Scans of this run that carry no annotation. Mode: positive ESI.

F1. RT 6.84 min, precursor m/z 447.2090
       m/z    rel_int
---------------------
    83.085         26
   114.092         26
   119.082         31
   133.085         36
   151.076         32
   160.080         42
   174.105         25
   195.124         24
   204.143         25
   223.138         24
   224.175         27
   230.054         52
   247.145         42
   260.108         29
   266.108         32
   266.166         24
   273.144         25
   276.231         33
   277.159        100
   316.075         25
   319.128         27
   329.232         71
   342.068         24
   345.208         46
   352.128         27
   365.107         73
   366.115         53
   386.234         27
   386.313         30
   389.162         29
   402.203         24
   402.243         25
   407.254         38
   429.250         25
   429.305         36
   430.202         44

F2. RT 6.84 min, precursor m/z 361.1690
       m/z    rel_int
---------------------
    88.109         26
    93.072         19
   100.113         28
   109.110         30
   114.089         19
   115.050         29
   121.104         27
   123.049         33
   123.083         29
   125.025         30
   143.092         24
   149.046         25
   157.127         19
   167.054         22
   179.078         18
   179.123         22
   191.054         41
   196.172         42
   203.092         26
   203.108         19
   223.094        100
   234.208         22
   243.174         33
   248.099         20
   248.130         21
   259.175         90
   279.184         24
   299.201         70
   302.142         23
   303.163         57
   305.137         29
   316.199         38
   324.156         41
   343.271         27
   343.324         37
   344.244         44

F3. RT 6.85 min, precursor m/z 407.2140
       m/z    rel_int
---------------------
   114.092         48
   114.100         49
   123.080         35
   137.097         43
   179.073         78
   180.135         53
   204.106         42
   221.124         40
   224.140         52
   228.096         48
   246.142         57
   251.149         51
   251.160         45
   263.081         78
   263.170         70
   267.153         47
   269.136         55
   274.220         43
   279.165         69
   291.074         60
   299.138         35
   320.212         52
   332.016         41
   335.163         66
   335.183        100
   344.265         38
   345.239         47
   345.254         44
   347.183         83
   347.216         52
   349.200         63
   349.227         50
   362.153         61
   389.222         72
   389.241         45
   390.222         45

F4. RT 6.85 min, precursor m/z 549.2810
       m/z    rel_int
---------------------
   120.069         37
   149.028         36
   165.127         49
   184.072         47
   210.152         54
   215.138         36
   235.188        100
   265.107         76
   265.124         78
   266.234         47
   285.097         42
   291.146         39
   301.235         45
   315.170         66
   321.173         67
   323.230         46
   327.099         55
   351.194         62
   353.170         36
   387.159         39
   391.145         37
   391.223         49
   393.161         38
   393.185         50
   421.833         67
   449.292         70
   494.324         39
   496.792         37
   503.306         79
   508.076         74
   515.244         34
   516.280         51
   520.323         59
   531.292         43

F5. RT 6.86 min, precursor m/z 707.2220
       m/z    rel_int
---------------------
   115.052         32
   131.066         27
   160.076         64
   212.046         27
   280.098         29
   285.157         29
   303.132         29
   351.241         38
   361.184         32
   365.120         43
   371.232         29
   384.260         61
   401.058        100
   413.135         27
   422.159         28
   425.186         38
   426.350         48
   433.095         36
   449.325         29
   458.376         35
   492.258         30
   507.124         87
   517.324         53
   534.594         29
   611.271         40
   624.206         33
   625.985         29
   627.323         47
   631.319         27
   637.776         39
   654.048         28
   654.940         27
   676.358         39
   677.145         48
   689.404         30

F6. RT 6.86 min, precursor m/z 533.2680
       m/z    rel_int
---------------------
   104.114         45
   114.089         45
   138.130         31
   160.078         26
   179.112         25
   193.136         28
   196.172         61
   197.054         25
   198.145         29
   207.060         41
   209.110         34
   211.094         26
   255.107         40
   261.152         38
   263.091         35
   310.758         31
   353.209         29
   372.226         45
   375.244         31
   376.056         25
   384.137         26
   397.108         29
   418.216         27
   433.202         31
   451.154         26
   462.178         65
   467.388         75
   475.241         26
   493.042         33
   501.253         27
   504.776        100
   515.289         39
   516.325         29
   524.281         44

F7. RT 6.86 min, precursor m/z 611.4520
       m/z    rel_int
---------------------
   107.056         44
   114.088         37
   130.065        100
   141.076         49
   145.097         44
   157.078         45
   242.143         47
   284.224         62
   309.074         64
   312.086         38
   314.209        100
   342.214         46
   352.229         37
   397.208         42
   420.264         48
   421.228         40
   431.765         39
   450.210         75
   462.204         47
   512.130         74
   529.755         51
   549.253         40
   571.732         75
   576.228         54
   581.126         61
   593.451         42
   595.291         77

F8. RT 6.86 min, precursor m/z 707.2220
       m/z    rel_int
---------------------
   115.081         45
   160.084         38
   191.103         27
   210.081         32
   227.133         38
   253.060         27
   278.203         28
   338.192         28
   351.223         32
   379.287         62
   383.329        100
   404.743         51
   419.061         27
   421.239         27
   452.238         35
   468.036         33
   482.342         33
   485.166         34
   495.675         66
   499.215         40
   535.211         44
   548.179         33
   569.012         35
   572.203         32
   576.736         39
   581.302         39
   596.757         28
   604.207         31
   633.399         28
   636.551         33
   677.309         54
   691.388         32
   698.434         39
   699.302         29
   699.517         28
   700.006         33

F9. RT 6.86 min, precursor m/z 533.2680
       m/z    rel_int
---------------------
   106.079         33
   160.073         66
   170.163         57
   207.063         38
   229.049         45
   237.192         68
   258.107         35
   265.241         50
   281.170         57
   307.196         37
   336.156         49
   342.112         30
   369.136         34
   371.208         50
   381.262         40
   391.025         32
   407.120         37
   418.182         41
   419.726         44
   426.676         42
   449.315         43
   452.865         61
   453.274         67
   457.288         36
   476.099         37
   493.089         35
   502.352         32
   504.756         37
   510.585         32
   516.098         45
   516.226         41
   516.259         34
   516.336         39
   524.281         43
   524.307        100
   527.218         35

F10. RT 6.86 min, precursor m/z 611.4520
       m/z    rel_int
---------------------
   100.113         29
   190.092         32
   207.144         36
   235.128         42
   245.147         39
   265.108         89
   266.230        100
   283.024         37
   283.249         47
   292.128         31
   305.179         31
   334.188         36
   340.136         45
   341.181         30
   371.090         37
   384.128         30
   418.275         34
   422.227         49
   426.350         40
   442.795         42
   449.179         46
   452.867         35
   453.254         29
   480.392         39
   552.742         67
   573.063         35
   581.222         75
   583.513         41
   593.471         70
   594.340         33
   595.295         71

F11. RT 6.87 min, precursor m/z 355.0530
       m/z    rel_int
---------------------
    91.057          1
    92.053          1
   103.023          6
   114.095          6
   121.030          6
   122.031          2
   129.016          2
   133.029          2
   133.039          1
   149.024         73
   150.021          3
   159.102          1
   171.084          1
   187.078          2
   189.057         11
   191.926          2
   196.087          1
   211.145          1
   223.136          1
   226.134          1
   232.153          1
   251.038          3
   256.094          6
   256.106          2
   259.090          1
   281.036          2
   281.059          2
   284.166          3
   284.177          1
   291.087          1
   297.040        100
   298.038          9
   298.052          4
   315.165          2
   338.168          3
   338.233          2

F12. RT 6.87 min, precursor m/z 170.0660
       m/z    rel_int
---------------------
    65.037          4
    65.042          5
    66.046          4
    68.061          4
    86.949          4
    88.949          4
    92.049          8
    93.024          4
    93.060        100
    94.062          5
   114.043          3
   115.047         11
   115.061          5
   116.064          4
   120.077          3
   127.048          5
   127.054          4
   128.065          4
   130.064          4
   130.072         15
   131.008          4
   141.071          5
   142.046          4
   142.060          5
   142.068          7
   151.051          7
   152.053          9
   152.060         13
   152.071         20
   153.038          3
   153.056          6
   153.071          4
   155.079          3
   155.090          3
   156.105          4
   170.070          9

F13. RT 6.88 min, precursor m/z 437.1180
       m/z    rel_int
---------------------
    83.070         12
   100.119         12
   123.082         16
   124.079         26
   141.037         14
   149.022         64
   149.029         39
   150.027         13
   154.069         18
   155.035         34
   168.084         13
   169.087         14
   177.090         14
   189.064         13
   207.065         64
   207.077         43
   213.075         53
   213.082         29
   231.094         13
   262.226         16
   265.096         11
   265.114         63
   271.119        100
   272.118         17
   287.165         12
   291.168         18
   326.289         20
   341.114         12
   355.205         12
   355.254         17
   361.244         13
   366.201         16
   379.098         24
   406.236         15
   419.271         18
   420.131         13

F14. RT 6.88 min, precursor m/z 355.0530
       m/z    rel_int
---------------------
   119.051          1
   121.030          6
   133.033          1
   141.074          2
   149.023         44
   149.031         11
   150.032          2
   162.059          1
   187.159          1
   189.050          2
   189.060          5
   190.059          2
   207.047          1
   225.052          1
   229.093          1
   232.081          1
   279.036          3
   280.033          1
   281.046          3
   284.158          1
   297.040        100
   298.043          8
   298.058          4
   311.222          1
   338.179          5

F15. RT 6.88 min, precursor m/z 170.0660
       m/z    rel_int
---------------------
    70.943          4
    84.038          4
    88.982          5
    89.036          4
    90.045          6
    92.050         10
    93.059        100
    94.068         10
   102.043          6
   110.984          7
   115.053         34
   116.044          4
   117.054          4
   127.048          5
   127.055          9
   128.060         48
   129.068          4
   129.081          7
   141.058          4
   141.075          9
   142.053          4
   143.084          4
   145.150          6
   152.063         19
   153.067          4
   154.075          7
   155.089          6
   168.077          4

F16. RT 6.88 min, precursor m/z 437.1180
       m/z    rel_int
---------------------
   100.117         11
   109.105         30
   121.039          9
   135.078         11
   136.045          7
   149.025         81
   150.037          8
   155.029         30
   165.084          8
   171.098          9
   177.135         10
   180.111          9
   207.065        100
   207.080         17
   213.071         42
   231.092         20
   257.151          9
   265.104         18
   265.179          8
   271.117         68
   271.139         14
   272.111         10
   291.174          8
   294.259         20
   295.163         11
   297.263          8
   305.176         16
   335.211          9
   364.806         13
   377.211         13
   379.103         27
   379.147          9
   380.101         12
   419.213         14
   419.243         13
   419.327         15

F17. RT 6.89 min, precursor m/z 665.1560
       m/z    rel_int
---------------------
   133.088         11
   149.024         32
   150.022          6
   183.089         15
   189.060         10
   207.063         50
   207.071        100
   208.064         14
   224.075          8
   261.190          7
   265.106         52
   266.104          6
   329.226          6
   354.036         12
   355.072         11
   355.087         26
   367.085         10
   396.133          7
   396.822         24
   408.276          6
   411.042          8
   412.078          6
   413.123         54
   414.123          8
   414.136          9
   450.107         18
   451.114         11
   469.070         62
   469.089         85
   470.088         30
   491.538          6
   559.062          8
   588.348          6
   617.095         10
   617.122         11
   618.076          6

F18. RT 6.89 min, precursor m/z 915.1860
       m/z    rel_int
---------------------
   149.024          6
   208.068          3
   236.107          3
   265.111          5
   368.974          8
   413.117          6
   413.136          7
   413.152          3
   427.004         14
   427.022         17
   454.126          3
   463.203          3
   471.186          5
   484.058          8
   485.053        100
   485.080         15
   485.198          6
   486.049         12
   486.068          8
   486.300          4
   487.062          4
   504.082          3
   599.787          3
   692.250          3
   692.798          3
   701.716          3
   751.696          6
   781.085          4
   825.627          4
   839.120         37
   840.134         13
   856.285          4
   896.156          4
   897.177         56
   898.155         18
   898.186         19

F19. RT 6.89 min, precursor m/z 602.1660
       m/z    rel_int
---------------------
   126.059          9
   149.019         22
   149.027         24
   173.079          9
   189.048          9
   207.065        100
   219.026         22
   236.169         10
   247.059         18
   247.092         10
   253.156         10
   265.106         63
   265.118         18
   266.101         10
   275.081         18
   275.094         35
   284.099         13
   293.011         13
   300.070         12
   350.082         10
   355.081         18
   359.099         24
   378.121         16
   383.222         10
   386.227         20
   387.115         46
   403.097         10
   413.113         14
   413.128         24
   469.078         50
   507.161         18
   509.137         23
   510.151          9
   541.296          9
   567.174         10
   591.398         10

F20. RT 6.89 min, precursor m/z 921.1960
       m/z    rel_int
---------------------
   160.080          1
   200.980          1
   328.150          1
   378.170          1
   416.205          1
   429.050          1
   431.666          1
   435.012          1
   453.118          1
   454.124          1
   490.088          1
   491.072         14
   491.154          1
   491.261          1
   492.079          2
   493.061          1
   539.249          2
   568.422          1
   588.355          1
   605.606          1
   649.305          1
   669.332          1
   701.296          1
   707.239          1
   723.254          2
   776.413          2
   805.477          2
   818.512          1
   825.912          1
   845.172          3
   864.181          1
   876.375          1
   903.188          1
   903.614          1
   904.318          2
   921.191        100

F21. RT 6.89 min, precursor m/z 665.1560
       m/z    rel_int
---------------------
   149.026         15
   149.031          5
   167.036          9
   207.062         39
   207.072         60
   208.076          8
   215.137          9
   229.097          5
   265.105         44
   265.116         10
   271.180          7
   345.069          5
   345.080         11
   355.084         40
   356.074          6
   357.082         11
   409.260          5
   412.088          5
   413.122         47
   414.129         16
   429.046          6
   431.824          5
   450.114         20
   469.068         40
   469.083        100
   469.104         19
   470.087         29
   494.292          7
   504.984          4
   525.149          5
   531.145          5
   586.053          5
   617.114         24
   635.105          6
   648.347         10
   656.452          5

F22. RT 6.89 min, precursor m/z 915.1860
       m/z    rel_int
---------------------
   128.048          3
   255.077          3
   265.113          4
   305.034          3
   368.969          5
   368.991          2
   369.974          3
   413.123         36
   414.133          5
   424.311          3
   427.016          8
   428.021          3
   454.124          5
   484.070          2
   485.055        100
   486.035          4
   486.061         18
   486.091          6
   487.056         18
   526.194         12
   526.420          2
   749.272          3
   760.643          2
   805.545          3
   830.439          3
   839.127         34
   840.134         14
   844.201          3
   844.916          9
   874.854          3
   885.407          2
   893.373          4
   897.162         36
   897.199         12
   898.178         17
   915.176         15

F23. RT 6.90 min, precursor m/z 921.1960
       m/z    rel_int
---------------------
   237.192          1
   301.128          1
   338.126          1
   397.222          1
   433.028          3
   448.032          2
   453.120          2
   462.154          1
   467.359          1
   487.843          1
   489.066          1
   491.064          9
   491.081         12
   491.185          1
   491.229          1
   492.086          2
   492.118          1
   492.218          1
   493.083          2
   549.396          2
   581.174          1
   604.346          3
   636.212          2
   671.813          1
   707.823          1
   776.280          1
   783.362          1
   816.915          1
   821.934          1
   829.202          2
   833.948          1
   845.139          1
   861.237          4
   863.159          2
   906.437          1
   921.188        100

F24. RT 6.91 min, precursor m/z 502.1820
       m/z    rel_int
---------------------
   112.112          8
   160.080          6
   171.009          6
   188.071          6
   190.137          6
   207.109          9
   207.183          6
   220.096          9
   222.116         10
   235.136          6
   238.962          8
   247.100         13
   247.142          6
   268.071         11
   278.124          7
   280.170          6
   300.140          6
   305.099         10
   306.099          8
   313.125         10
   325.189          9
   329.225          7
   331.117         85
   332.129          7
   369.198          6
   403.100        100
   403.119         42
   403.157          8
   404.103         30
   404.124          9
   405.149          6
   420.203          9
   438.192          6
   443.209          8
   446.706          8
   451.657          7

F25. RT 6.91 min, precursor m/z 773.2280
       m/z    rel_int
---------------------
   112.109          2
   177.092          1
   181.091          2
   208.120          2
   304.122          2
   306.117          4
   331.188          4
   353.001          3
   411.034          3
   417.151          2
   443.203          2
   450.354          3
   460.743          1
   469.080        100
   470.088         10
   487.094          2
   506.778          3
   537.227          2
   569.183          3
   581.112          1
   598.345          3
   612.250          2
   618.420          2
   623.115          5
   633.401          2
   639.139         35
   640.134          5
   656.176          3
   705.603          2
   711.277          2
   712.250          2
   714.216          2
   733.162          2
   773.234         70

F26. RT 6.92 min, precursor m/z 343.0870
       m/z    rel_int
---------------------
    81.071         13
    92.997          8
   107.080          7
   107.087          9
   115.993          7
   122.013          9
   126.995         24
   130.061          6
   133.102          6
   135.002         10
   135.008          6
   137.002          7
   147.999         15
   157.001         16
   179.999        100
   182.007         20
   186.998         18
   197.052         14
   207.106          8
   208.128          8
   215.194         25
   215.982          6
   217.092          6
   219.082          8
   220.954          9
   221.962          7
   225.055         10
   225.176          9
   236.974          7
   251.097          7
   253.129         10
   264.976          7
   283.088         19
   299.118          8
   299.138          6
   325.277         10

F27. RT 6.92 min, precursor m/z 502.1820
       m/z    rel_int
---------------------
    80.031          5
    95.090          7
    99.047          6
   100.117          5
   114.092          6
   149.022          6
   179.099          8
   181.032          5
   198.121          7
   215.079          6
   230.057          7
   240.038          4
   264.094          5
   284.169          5
   287.166          5
   305.115          5
   317.104          5
   330.234          5
   331.117         29
   337.696          7
   341.164          6
   372.204          7
   375.099          7
   376.231          8
   384.210         14
   403.105        100
   410.352          5
   414.179          5
   421.235          5
   445.217          5
   456.223          6
   457.187          5
   460.362          6
   469.267         13
   474.200          8
   485.252          7

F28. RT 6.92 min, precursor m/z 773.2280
       m/z    rel_int
---------------------
   343.186          1
   347.165          1
   352.991          2
   362.098          2
   385.154          1
   397.116          1
   411.036          6
   423.153          1
   469.081        100
   470.087         14
   501.527          1
   525.289          1
   533.142          2
   550.731          1
   604.258          1
   613.890          1
   621.147          2
   624.249          2
   639.141         33
   639.201          1
   640.123          2
   640.152         10
   653.258          1
   658.213          2
   658.571          1
   693.096          1
   711.238          5
   712.234          2
   713.203          2
   713.229          2
   733.189          2
   756.224          2
   758.805          2
   764.537          1
   773.237         58

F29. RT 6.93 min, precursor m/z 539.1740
       m/z    rel_int
---------------------
   139.010          7
   149.025         35
   167.010          7
   179.998         13
   181.997          6
   186.994          8
   189.056          7
   197.056         10
   207.067         82
   207.079         10
   208.034          9
   212.007         52
   217.030         12
   217.044         10
   236.066         10
   240.041        100
   243.054          9
   245.067         13
   247.054         17
   265.110         40
   268.070         85
   269.070          8
   275.087         32
   275.102         10
   296.101         42
   297.101          7
   324.137          7
   327.208          7
   331.066          7
   343.099          6
   375.051         11
   417.061          7
   453.090         10
   509.142         11
   509.159          6
   510.135          7

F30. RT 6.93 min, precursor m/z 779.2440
       m/z    rel_int
---------------------
   207.078          1
   233.043          2
   349.125         67
   349.192          1
   350.136          4
   417.064          1
   418.050          1
   444.233          1
   448.179          2
   475.099        100
   475.167          1
   476.103         16
   610.144          1
   701.198          1
   702.200          1
   762.398          1
   779.249          3

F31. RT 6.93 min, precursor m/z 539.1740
       m/z    rel_int
---------------------
   149.022         49
   149.033         23
   160.077         16
   179.997         21
   180.011         56
   185.084         18
   189.006         15
   189.015         22
   197.055         12
   204.121         15
   207.067         61
   212.009         81
   217.048         16
   218.032         21
   219.029         13
   238.063         24
   240.038        100
   245.065         17
   265.104         35
   265.115         15
   266.115         21
   268.063         35
   268.074         44
   275.091         30
   296.100         52
   296.120         28
   324.132         14
   325.129         12
   355.073         12
   375.056         39
   395.080         15
   479.090         12
   509.127         26
   509.148         15
   521.315         13
   535.672         25

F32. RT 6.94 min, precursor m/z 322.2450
       m/z    rel_int
---------------------
    83.084         38
   113.060         41
   125.116         92
   126.112        100
   127.108         41
   134.055         35
   136.053         55
   137.025         35
   137.067         43
   137.142         69
   145.067         35
   149.028         37
   149.033         49
   161.093         35
   165.135         62
   175.110         35
   177.140         43
   183.076         40
   189.076         38
   192.142         35
   203.133         40
   206.192         49
   209.109         43
   221.097         61
   230.198         43
   238.169         37
   239.089         41
   241.097         64
   241.112         58
   241.141         43
   247.107         50
   248.125         37
   253.196         37
   262.173         43
   263.125         37
   322.244         61

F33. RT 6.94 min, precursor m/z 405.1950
       m/z    rel_int
---------------------
   100.114         16
   111.076         17
   114.092         40
   115.061         21
   130.055         17
   135.083         39
   144.088         16
   166.148         24
   193.079         18
   207.060         19
   241.010         29
   250.180         27
   251.134         19
   254.115         15
   267.077         17
   267.150         27
   282.104         22
   286.233         17
   295.164         16
   305.160         15
   305.177         21
   306.166         16
   313.278         17
   317.212         62
   318.216         26
   342.208         19
   346.086         18
   346.184         55
   347.187         19
   347.216         22
   365.221         30
   368.788         20
   386.106         15
   387.212         34
   388.254         23
   405.190        100

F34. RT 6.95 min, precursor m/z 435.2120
       m/z    rel_int
---------------------
    95.086         19
   109.113         22
   135.083         14
   149.132         15
   160.075         20
   193.099         17
   202.027         26
   203.146         39
   207.066         24
   212.081         18
   212.109         16
   220.193         28
   222.034         16
   229.188         14
   234.145         18
   236.072         20
   239.140         15
   257.115        100
   257.152         19
   258.113         19
   258.125         35
   259.121         39
   265.115         30
   306.152         18
   347.162         22
   347.222         39
   347.236         22
   372.144         23
   373.069         17
   377.217         17
   378.238         18
   395.155         16
   399.211         19
   417.219         16
   417.232         32
   418.232         26

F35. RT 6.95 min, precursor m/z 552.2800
       m/z    rel_int
---------------------
   117.078         23
   121.105         22
   134.099         23
   155.133         18
   160.071         25
   209.163         22
   241.101         19
   257.143         26
   265.190         22
   292.144         19
   313.109         25
   354.204         19
   369.090         28
   378.142         35
   382.202         21
   397.309         19
   398.046         25
   403.826         25
   404.171         20
   412.223         21
   448.989         22
   469.084         19
   473.248         20
   473.744         25
   478.774         18
   480.398         35
   485.704         19
   513.204         22
   517.422         37
   523.279         22
   523.792         85
   524.273         21
   530.179         19
   534.177         22
   535.953         22
   544.306        100

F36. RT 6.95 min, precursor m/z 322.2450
       m/z    rel_int
---------------------
    95.090         87
    98.106         36
   109.095         50
   109.106         41
   110.973         41
   115.074         27
   119.090         40
   123.093         55
   127.114         61
   128.058        100
   130.085         42
   133.049         39
   133.104         28
   138.060         26
   139.051         27
   144.094         43
   149.022         49
   149.134         58
   157.102         29
   167.025         26
   177.105         29
   177.134         30
   183.122         47
   186.145         72
   192.175         32
   208.130         35
   218.120         27
   223.141         45
   223.172         35
   223.192         37
   230.102         29
   235.081         40
   240.977         28
   275.160         65
   287.164         34
   304.153         36

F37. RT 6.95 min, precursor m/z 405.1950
       m/z    rel_int
---------------------
   109.063         38
   114.092         43
   121.102         31
   130.057         34
   135.077         50
   135.083         47
   139.076         29
   149.024         56
   149.141         36
   161.102         27
   178.133         33
   187.102         30
   209.077         31
   223.088         30
   228.161         39
   231.139         30
   235.127         34
   247.128         35
   264.146         52
   265.109         27
   275.083         31
   276.194         34
   278.149         39
   291.125         37
   292.141         29
   301.212         33
   317.207        100
   346.097         38
   348.194         34
   359.221         54
   362.271         31
   366.096         65
   371.241         29
   386.098         82
   388.234         30
   388.282         28

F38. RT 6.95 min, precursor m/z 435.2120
       m/z    rel_int
---------------------
   104.107         20
   118.064         27
   129.060         24
   130.061         18
   141.088         17
   151.118         23
   154.022         26
   165.093         36
   167.114         20
   207.070         25
   210.148         24
   223.071         20
   233.151         26
   239.091         25
   244.048         26
   257.097         20
   257.108         96
   257.124         34
   258.101         32
   258.112        100
   258.124         37
   261.090         20
   263.126         22
   270.115         21
   323.145         24
   330.143         21
   341.178         32
   353.161         24
   362.137         18
   377.245         29
   379.092         21
   389.256         25
   417.059         19
   417.194         20
   417.222         19
   435.208         46

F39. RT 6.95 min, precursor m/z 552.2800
       m/z    rel_int
---------------------
    89.063         32
   111.090         35
   155.026         23
   184.074         30
   198.975         27
   232.085         27
   256.047         41
   292.238         26
   300.120         34
   312.083         87
   312.109         27
   345.167         27
   361.299         39
   365.304         29
   372.045         42
   372.061         52
   374.081         31
   375.077         24
   377.276         30
   380.074         29
   393.273         34
   397.119         27
   412.049         42
   431.165         36
   434.260         30
   456.208        100
   465.121         27
   470.082         28
   484.678         36
   522.786         25
   523.268         36
   523.292         27
   523.773         53
   535.346         25
   542.233         31
   543.333         25

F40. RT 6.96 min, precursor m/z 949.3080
       m/z    rel_int
---------------------
   199.029         23
   281.113          8
   282.117         16
   289.151          6
   312.134          9
   453.119         84
   454.122         21
   457.127          9
   457.140          7
   458.151          6
   459.147         13
   459.170         16
   460.166         22
   464.141          6
   466.051          7
   475.110          8
   488.152         20
   489.162         38
   490.177         11
   519.178        100
   519.200         14
   520.124         11
   520.176         15
   537.323          8
   639.177          6
   662.318          6
   710.209          9
   718.522          6
   725.311         11
   803.306          7
   827.929          6
   875.146         17
   884.192          8
   911.844          8
   923.246          6
   946.243         10

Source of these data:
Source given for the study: cover crops
Preparation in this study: Root exudates analyzed by UPLC coupled to Xevo G2-XS Q-TOF mass spectrometer in fast DDA mode.
Material: root exudate
Study: CoverCrop RootExudates LCMS/MS DDA
Accession: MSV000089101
